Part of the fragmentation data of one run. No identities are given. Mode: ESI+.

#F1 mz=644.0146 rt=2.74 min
mz,intensity
644.014,100
641.005,80
602.020,51
641.513,18
499.992,14
603.033,10
581.990,9
414.911,8
455.983,8
222.929,7
475.277,7
539.994,7
244.173,7
202.072,7
288.034,6
544.500,6
582.035,6
183.950,6
642.001,6
640.156,6
216.119,5
311.937,5

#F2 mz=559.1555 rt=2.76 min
mz,intensity
162.055,100
190.049,33
352.103,23
208.051,15
163.056,13
335.096,11
215.135,11
334.090,11
190.002,10
423.682,10
287.169,10
168.973,9
280.043,9
146.058,9
309.033,9
147.047,8
193.052,8
268.060,8
127.042,8
146.043,8
193.090,8
259.160,8

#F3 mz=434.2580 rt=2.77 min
mz,intensity
147.043,100
204.099,73
292.199,36
275.173,17
119.049,12
203.117,7
221.126,5
274.188,4
421.216,3
218.112,2
183.144,2
86.097,2
352.193,2
129.139,2
195.110,2
396.227,2
363.873,1
432.210,1
251.138,1
146.162,1
156.074,1
403.251,1

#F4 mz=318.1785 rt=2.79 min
mz,intensity
159.090,100
302.154,43
301.158,35
144.078,27
132.080,19
130.064,18
160.094,12
171.070,9
260.161,8
97.007,8
177.043,7
215.971,7
281.977,7
85.030,7
169.130,7
220.023,7
149.059,6
183.085,6
310.120,6
132.041,6
160.074,6
238.036,6

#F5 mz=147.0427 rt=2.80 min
mz,intensity
147.044,100
119.048,27
91.056,14
120.055,5
128.074,3
130.088,3
128.939,2
124.015,2

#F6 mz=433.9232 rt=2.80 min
mz,intensity
147.043,100
204.100,53
292.200,34
119.049,17
275.172,11
274.190,8
221.128,6
183.147,6
203.116,4
431.236,3
211.141,3
157.078,3
396.227,2
156.077,2
433.922,2
218.119,2
378.219,2
396.895,2
155.111,2
377.730,2
131.048,2
148.044,2

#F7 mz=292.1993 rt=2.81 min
mz,intensity
292.200,100
147.041,57
204.099,47
275.176,12
148.044,10
221.121,9
205.103,8
260.048,5
235.069,5
235.265,5
269.112,5
154.157,4
75.094,4
145.032,4
194.927,4
281.040,4
153.051,3
192.068,3
286.292,3
288.114,3
251.065,3
276.167,3

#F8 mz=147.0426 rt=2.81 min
mz,intensity
147.042,100
119.049,29
124.015,9
88.078,8
107.030,7
130.092,6
120.037,6

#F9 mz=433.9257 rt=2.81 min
mz,intensity
147.043,100
204.099,43
292.199,27
119.049,11
156.078,11
86.098,8
275.173,8
321.190,7
110.072,7
396.235,7
126.052,6
203.116,6
207.069,4
433.919,4
431.239,4
183.154,4
218.116,4
211.135,3
274.192,3
221.124,3
321.681,3
364.206,3

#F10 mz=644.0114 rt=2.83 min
mz,intensity
644.014,100
641.002,37
602.020,32
641.513,27
642.011,12
582.014,10
562.005,9
509.023,7
185.946,7
263.942,7
637.968,6
561.180,6
603.014,5
640.874,5
478.009,5
542.020,5
169.018,5
190.036,5
307.075,5
331.000,5
372.971,5
418.996,5

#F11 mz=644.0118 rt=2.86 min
mz,intensity
644.010,100
641.009,27
602.025,22
641.493,9
622.030,8
540.008,7
603.024,7
476.982,6
617.956,6
246.918,6
276.984,5
637.962,5
204.089,5
641.187,5
393.976,5
176.028,5
541.999,5
195.108,5
641.564,5
175.037,4
487.876,4
527.071,4

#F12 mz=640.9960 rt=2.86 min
mz,intensity
641.002,100
602.024,71
455.984,26
582.015,21
603.019,15
373.954,15
518.003,13
538.024,13
639.361,12
622.022,11
501.749,11
226.943,10
477.984,10
274.933,10
435.995,9
159.003,9
244.089,9
348.015,9
562.011,9
621.580,9
545.330,9
436.082,9

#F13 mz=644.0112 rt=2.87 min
mz,intensity
644.016,100
641.006,42
602.027,33
215.138,10
455.991,9
184.970,7
539.997,7
637.977,7
582.015,6
453.976,6
642.002,6
641.489,6
145.028,5
254.088,5
371.965,5
518.295,5
168.006,5
571.224,5
562.011,5
247.932,4
394.972,4
120.974,4

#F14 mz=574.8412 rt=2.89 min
mz,intensity
574.847,100
409.245,38
397.206,13
126.054,12
530.309,12
338.210,11
215.134,11
573.245,10
262.116,10
265.151,10
312.185,10
501.248,9
129.062,9
209.127,9
151.059,8
362.709,8
461.253,8
308.180,8
313.727,8
397.128,8
427.951,8
86.099,8

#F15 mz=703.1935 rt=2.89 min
mz,intensity
644.014,100
162.053,66
703.192,28
602.019,23
190.047,22
208.062,17
645.029,17
622.017,11
316.086,10
334.089,9
519.216,9
545.496,9
205.071,9
582.016,9
193.054,8
383.163,8
396.100,8
701.389,8
165.056,8
292.173,8
317.857,8
261.121,8

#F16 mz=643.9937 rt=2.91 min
mz,intensity
641.004,100
602.022,58
641.500,17
637.975,15
603.018,15
518.005,12
642.003,11
582.034,10
622.032,10
265.942,9
375.445,9
232.917,9
283.186,9
521.012,8
251.147,8
322.199,8
543.220,8
229.143,7
183.951,7
315.075,7
391.231,7
540.003,7

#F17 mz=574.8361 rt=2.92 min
mz,intensity
574.841,100
312.191,40
409.247,35
572.040,23
211.141,23
240.171,14
215.144,12
195.110,11
503.077,11
372.029,11
183.148,10
214.151,10
348.711,10
308.189,9
544.987,9
431.221,9
142.125,9
237.115,9
370.727,8
410.253,8
443.710,8
126.055,8

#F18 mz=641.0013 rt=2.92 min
mz,intensity
641.000,100
602.019,55
582.005,15
603.055,14
617.966,14
603.016,14
247.931,12
455.977,12
518.012,11
229.145,10
631.023,10
570.692,10
601.974,10
372.676,10
521.999,9
637.955,9
483.865,9
245.939,9
432.398,9
562.008,9
349.175,8
539.995,8

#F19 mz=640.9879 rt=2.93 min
mz,intensity
602.024,100
582.009,25
455.988,16
603.019,15
637.970,15
433.260,12
539.997,12
601.973,12
311.946,11
254.924,11
264.974,10
185.090,9
435.974,9
611.087,9
289.155,9
201.010,8
518.305,8
598.069,8
244.926,8
517.997,8
186.073,8
220.944,8

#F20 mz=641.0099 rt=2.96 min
mz,intensity
641.006,100
602.028,68
603.026,21
393.973,14
518.002,14
246.915,13
542.021,13
278.152,12
625.928,12
632.173,11
247.053,11
309.955,11
371.209,11
576.038,11
639.259,11
539.997,10
164.960,10
455.994,10
623.687,9
529.138,9
238.037,9
333.654,9

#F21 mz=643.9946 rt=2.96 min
mz,intensity
602.025,100
641.006,94
641.504,39
517.997,21
329.953,19
603.028,19
538.012,14
215.135,12
245.934,12
506.586,11
617.966,11
601.966,11
357.132,10
229.154,10
636.753,10
468.276,9
409.248,9
557.936,9
589.939,9
501.000,9
608.254,9
310.948,9

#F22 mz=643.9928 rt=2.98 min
mz,intensity
641.006,100
602.028,57
641.510,39
582.008,27
177.053,18
601.945,14
517.978,13
307.955,13
540.007,10
352.941,9
390.007,9
534.121,9
603.035,9
629.841,9
631.001,9
316.822,9
641.265,9
240.100,9
254.915,9
486.302,9
410.081,8
618.979,8

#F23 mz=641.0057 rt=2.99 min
mz,intensity
641.000,100
602.023,33
582.032,11
215.134,6
597.959,6
190.969,6
603.027,6
537.999,5
393.961,5
554.123,5
501.985,5
178.121,4
425.292,4
638.384,4
310.930,4
298.119,4
639.370,4
125.990,4
472.161,4
614.867,4
384.973,4
540.006,4

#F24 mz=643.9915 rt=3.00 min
mz,intensity
640.997,100
602.030,59
603.018,36
582.029,31
577.963,18
501.995,16
457.984,16
182.116,15
641.523,15
539.999,14
518.001,14
310.031,13
353.177,13
449.103,12
167.072,11
293.306,11
456.989,11
519.004,11
590.309,11
147.114,10
376.199,10
451.866,10

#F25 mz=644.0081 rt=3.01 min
mz,intensity
644.014,100
641.001,36
602.025,30
641.511,9
562.001,7
603.031,5
641.204,5
540.011,5
312.194,4
622.032,4
287.927,4
433.169,4
641.994,4
321.196,4
517.995,4
183.142,3
299.094,3
407.916,3
308.122,3
175.083,3
283.970,3
421.078,3

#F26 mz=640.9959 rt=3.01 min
mz,intensity
641.000,100
602.022,71
455.984,19
583.033,19
280.288,14
201.052,13
540.014,13
183.146,12
247.928,12
509.407,12
519.987,12
562.013,12
538.023,12
582.005,11
432.138,11
457.977,11
425.272,10
519.002,10
329.962,10
409.247,10
578.012,10
279.076,10

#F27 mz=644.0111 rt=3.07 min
mz,intensity
644.012,100
641.000,53
602.020,22
641.507,14
622.009,8
518.007,6
582.015,5
642.014,5
603.022,5
601.818,4
331.948,4
373.967,4
411.991,4
370.080,4
627.247,4
232.918,4
301.024,4
641.976,4
228.909,4
277.050,4
386.407,4
538.513,4

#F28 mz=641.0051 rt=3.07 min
mz,intensity
641.009,100
602.022,48
482.130,16
518.004,15
637.971,14
622.028,14
536.789,13
206.968,12
309.169,11
562.021,11
542.001,10
464.185,10
290.929,10
328.997,10
239.085,9
307.035,9
319.063,9
520.004,9
226.016,9
331.098,9
483.142,9
613.240,9

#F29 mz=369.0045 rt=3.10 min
mz,intensity
245.937,100
254.922,81
310.824,77
331.944,75
340.003,75
247.930,73
246.920,69
313.938,65
357.011,65
274.932,62
339.691,60
154.999,58
207.211,58
297.953,58
358.006,58
174.914,56
348.007,56
348.353,56
132.998,54
328.042,54
345.987,52
355.053,52

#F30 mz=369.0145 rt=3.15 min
mz,intensity
342.319,100
120.978,98
156.995,94
367.204,88
210.918,80
349.011,80
239.934,78
243.926,78
332.006,73
229.085,71
247.936,69
339.741,63
113.987,61
183.949,59
228.925,59
123.011,55
328.994,55
333.949,55
357.972,55
369.015,55
184.068,53
299.982,53

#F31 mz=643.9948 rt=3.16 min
mz,intensity
602.027,100
641.003,86
641.497,64
603.016,19
642.009,18
641.778,17
588.234,11
131.957,11
379.723,11
642.168,11
478.969,11
163.954,10
307.995,10
402.033,10
405.990,10
607.828,10
622.023,10
141.018,9
408.063,9
474.337,9
250.098,9
287.992,9

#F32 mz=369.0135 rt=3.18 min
mz,intensity
349.002,100
247.925,73
212.913,45
338.002,41
349.961,37
360.015,37
190.177,32
131.150,31
161.138,31
136.069,31
251.926,31
333.950,31
339.717,31
286.990,29
367.130,29
337.323,27
348.711,27
110.022,26
351.131,26
358.007,26

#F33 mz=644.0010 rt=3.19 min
mz,intensity
641.003,100
602.020,91
582.027,37
641.498,37
642.017,28
351.905,22
455.969,21
628.509,20
603.023,20
330.950,18
440.250,18
254.111,17
602.962,17
273.069,16
336.070,16
228.981,16
634.119,15
191.017,14
624.696,14
136.088,14
300.929,14
149.132,13

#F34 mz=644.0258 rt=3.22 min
mz,intensity
641.006,100
602.024,57
641.487,19
622.026,15
603.019,15
640.412,14
582.020,13
642.153,13
105.888,12
373.965,11
601.948,11
522.016,10
331.949,10
254.291,9
556.627,9
455.980,9
462.215,9
518.005,9
581.550,9
208.052,9
177.103,8
562.009,8

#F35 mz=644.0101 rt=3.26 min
mz,intensity
644.013,100
641.008,23
602.028,16
641.514,11
622.029,6
603.027,5
641.303,4
642.009,4
642.287,4
254.928,4
306.090,3
290.932,3
437.001,3
518.005,3
385.990,3
202.983,3
452.229,3
475.104,3
537.993,3
183.119,3
234.152,3
417.123,3

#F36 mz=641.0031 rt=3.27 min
mz,intensity
641.001,100
602.020,70
582.015,20
540.002,17
190.047,13
583.020,11
519.009,10
321.987,10
639.237,10
312.929,10
391.979,10
165.972,10
329.085,10
116.072,9
177.052,9
337.006,9
455.992,9
579.191,9
139.160,8
217.010,8
222.977,8
136.082,8

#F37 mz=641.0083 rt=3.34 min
mz,intensity
641.004,100
602.025,41
538.621,10
190.049,7
622.014,7
358.018,7
569.640,6
110.072,6
517.997,5
562.006,5
455.933,5
128.072,4
621.727,4
327.955,4
468.055,4
469.116,4
523.867,4
601.068,4
174.060,4
330.853,4
537.116,4
250.971,4

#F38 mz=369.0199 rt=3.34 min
mz,intensity
247.931,100
360.002,66
286.989,45
308.006,40
204.975,36
340.191,36
339.003,33
232.023,32
298.979,32
303.696,32
353.169,32
341.930,29
224.127,27
276.984,27
295.986,27
349.004,27
238.111,26
266.964,26
308.335,26
168.006,25
316.005,25
317.149,25

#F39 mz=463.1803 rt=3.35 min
mz,intensity
463.184,100
299.137,5
287.134,5
371.195,4
380.140,4
426.841,4
308.025,4
452.183,4
138.051,4
300.966,4
168.138,4
246.151,4
86.061,3
185.018,3
225.121,3
280.065,3
319.045,3
101.019,3
211.013,3
302.039,3
277.979,3
200.124,3

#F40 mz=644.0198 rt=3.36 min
mz,intensity
644.010,100
641.003,19
602.023,15
641.518,14
622.040,6
464.032,5
642.159,4
499.983,4
521.997,4
189.009,4
502.982,4
604.016,4
321.149,4
229.124,3
266.034,3
603.005,3
541.576,3
291.938,3
452.103,3
641.193,3
243.949,3
641.778,3

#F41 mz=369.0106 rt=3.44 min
mz,intensity
349.007,100
243.936,64
318.698,56
311.955,53
247.918,51
327.122,49
126.062,45
322.993,45
103.057,42
226.945,42
357.009,42
313.225,41
348.749,41
353.949,41
232.921,40
292.941,38
313.904,38
360.006,38
215.010,37
274.001,37
307.058,37
329.342,37

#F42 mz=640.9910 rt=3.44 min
mz,intensity
602.022,100
333.274,19
250.913,19
377.283,18
459.397,18
363.085,17
616.129,17
245.988,16
538.011,16
622.012,16
338.004,15
353.958,15
475.998,15
622.039,14
522.644,14
582.012,14
163.060,13
196.096,13
211.085,13
279.151,13
309.034,13
356.092,13

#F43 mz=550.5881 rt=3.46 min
mz,intensity
550.586,100
515.166,16
253.025,14
516.183,14
540.007,13
249.080,12
178.054,10
181.080,9
201.082,9
498.159,9
240.040,8
331.194,8
232.065,8
183.053,8
460.673,8
538.010,8
463.006,7
226.908,7
331.960,7
516.115,7
385.720,7
388.661,7

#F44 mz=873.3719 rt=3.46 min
mz,intensity
463.183,100
433.170,64
464.190,27
434.178,20
174.055,11
622.021,10
177.051,9
268.083,9
477.405,9
505.408,9
515.168,9
516.112,9
533.136,8
805.666,8
381.212,8
421.334,8
628.674,8
323.081,8
867.895,7
269.929,7
365.986,7
501.961,7

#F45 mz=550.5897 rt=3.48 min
mz,intensity
550.592,100
515.167,21
177.054,17
540.010,11
460.178,10
516.172,10
497.157,10
248.127,10
159.018,9
464.128,9
308.072,8
253.022,8
192.007,7
520.007,7
538.157,6
126.089,6
213.887,6
239.089,6
324.080,6
419.015,6
307.086,6
482.143,6

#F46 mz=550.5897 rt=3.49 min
mz,intensity
550.593,100
515.166,53
177.053,22
516.195,12
538.013,10
207.063,9
176.070,9
206.111,9
277.003,8
305.228,8
548.055,8
145.010,8
206.962,8
262.121,8
159.080,8
228.958,7
287.939,7
227.112,7
330.956,7
392.907,7
457.924,7
512.974,7

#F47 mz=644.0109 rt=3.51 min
mz,intensity
644.012,100
641.002,47
602.021,27
641.509,8
191.065,5
640.952,4
207.063,4
521.997,4
603.020,3
206.965,3
623.775,3
641.345,3
378.930,3
274.935,3
505.462,3
163.079,3
230.922,3
389.983,3
306.142,3
424.104,3
550.581,3
636.510,3

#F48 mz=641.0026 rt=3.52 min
mz,intensity
641.001,100
602.018,75
540.024,25
603.030,22
541.994,21
177.051,21
501.986,19
358.047,17
395.487,17
602.889,17
602.989,17
226.968,16
521.995,16
519.666,15
337.100,14
396.142,14
242.926,14
328.670,14
131.958,13
362.051,13
464.209,13
186.083,13

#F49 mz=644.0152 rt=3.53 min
mz,intensity
644.007,100
641.006,29
602.026,19
641.496,10
642.008,6
538.021,6
243.947,5
535.688,5
487.388,4
349.966,4
603.026,4
528.099,4
517.996,4
399.135,4
562.014,3
641.436,3
110.070,3
172.071,3
247.956,3
265.943,3
218.117,3
474.167,3

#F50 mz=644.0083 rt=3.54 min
mz,intensity
644.013,100
641.003,31
641.502,29
602.021,11
642.003,10
517.994,7
642.358,7
266.045,6
282.052,6
600.937,6
565.129,6
478.995,6
181.134,5
294.241,5
206.893,5
352.013,5
376.157,5
183.002,5
406.168,5
526.975,5
320.041,5
571.309,5

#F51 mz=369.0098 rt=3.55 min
mz,intensity
117.092,100
360.009,99
229.922,76
247.930,75
286.205,69
353.949,68
357.097,68
359.242,57
170.947,56
327.955,52
265.936,51
346.835,51
363.176,51
207.146,48
199.136,47
313.952,47
353.221,47
358.009,47
251.987,45
283.944,45
340.004,45
118.039,43

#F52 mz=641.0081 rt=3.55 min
mz,intensity
602.024,100
641.013,79
582.014,38
637.975,28
601.937,24
542.013,22
316.931,21
341.138,21
540.000,21
163.052,21
319.193,20
553.803,20
574.033,20
622.035,19
338.100,19
476.177,19
402.987,18
243.943,17
464.239,17
562.183,17
270.920,16
448.967,16

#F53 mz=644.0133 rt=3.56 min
mz,intensity
644.012,100
641.005,40
602.023,25
641.504,16
603.021,12
642.009,6
291.928,4
501.993,4
612.983,4
157.103,3
277.153,3
622.030,3
186.088,3
568.404,3
414.002,3
245.936,3
542.017,3
503.651,3
233.185,3
490.977,3
573.987,3
642.501,3

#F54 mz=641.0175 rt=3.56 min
mz,intensity
602.019,100
331.776,30
637.971,30
246.925,28
480.250,24
247.919,23
290.927,23
349.960,23
541.679,22
94.075,22
277.065,20
336.876,20
518.798,20
517.988,20
159.065,19
123.038,18
299.103,18
239.107,18
608.265,17
286.174,16
338.937,16
597.037,16

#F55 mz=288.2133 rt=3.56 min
mz,intensity
288.215,100
85.029,71
222.903,20
229.142,18
247.001,12
254.251,12
233.065,10
144.098,10
183.122,10
169.165,9
184.073,9
201.003,9
235.210,9
276.000,9
109.064,8
100.110,8
116.076,8
244.135,8
283.081,8
143.000,7
177.006,7
188.043,7

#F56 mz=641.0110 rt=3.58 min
mz,intensity
641.005,100
602.019,66
603.023,47
617.971,29
325.102,26
283.049,22
308.782,20
548.089,20
297.120,19
501.985,19
562.042,19
622.031,19
86.094,18
291.057,18
326.185,18
226.108,17
254.000,17
385.191,17
591.192,17
409.820,17
131.005,16
226.871,16

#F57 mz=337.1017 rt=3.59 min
mz,intensity
337.106,100
215.138,12
301.094,6
283.032,6
199.164,6
256.950,6
134.922,5
198.024,5
189.004,5
241.041,5
306.960,5
183.101,5
250.937,5
263.969,5
335.161,5
228.998,5
246.141,4
138.986,4
178.030,4
209.128,4
216.963,4
278.939,4

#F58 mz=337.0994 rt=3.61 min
mz,intensity
337.102,100
263.041,12
129.067,8
321.102,7
183.037,7
303.080,7
86.102,6
318.957,6
180.024,6
243.175,6
110.069,5
133.083,5
158.931,5
303.715,5
334.200,5
207.064,5
335.189,5
292.891,4
196.097,4
256.150,4
100.103,4
321.007,4

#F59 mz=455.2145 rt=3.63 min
mz,intensity
455.212,100
177.053,84
279.165,47
178.045,18
386.983,13
325.144,13
250.170,12
453.251,12
399.327,11
146.085,11
434.743,11
134.035,11
160.112,11
247.082,11
397.479,11
117.038,10
280.165,10
145.025,10
308.182,10
386.380,10
453.319,10
146.005,9

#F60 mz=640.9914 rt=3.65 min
mz,intensity
602.020,100
527.108,20
519.999,20
637.403,19
505.158,18
256.152,17
83.061,16
540.003,16
582.016,16
501.547,15
521.993,15
299.207,15
301.155,15
603.007,15
427.191,14
444.939,14
243.096,13
293.861,13
341.248,13
269.034,13
553.718,13
234.941,12

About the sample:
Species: Homo sapiens
Instrument: impact
Study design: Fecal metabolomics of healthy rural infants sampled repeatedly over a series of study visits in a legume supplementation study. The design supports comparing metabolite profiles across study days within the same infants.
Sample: time: day 12; clinical group: healthy; material: feces; extract: ethanol-water (9:1); method: C18 reverse phase, ESI positive, Maxis Impact HD
Study: Malawi Legume Study
Keywords: Stool, metabolomics
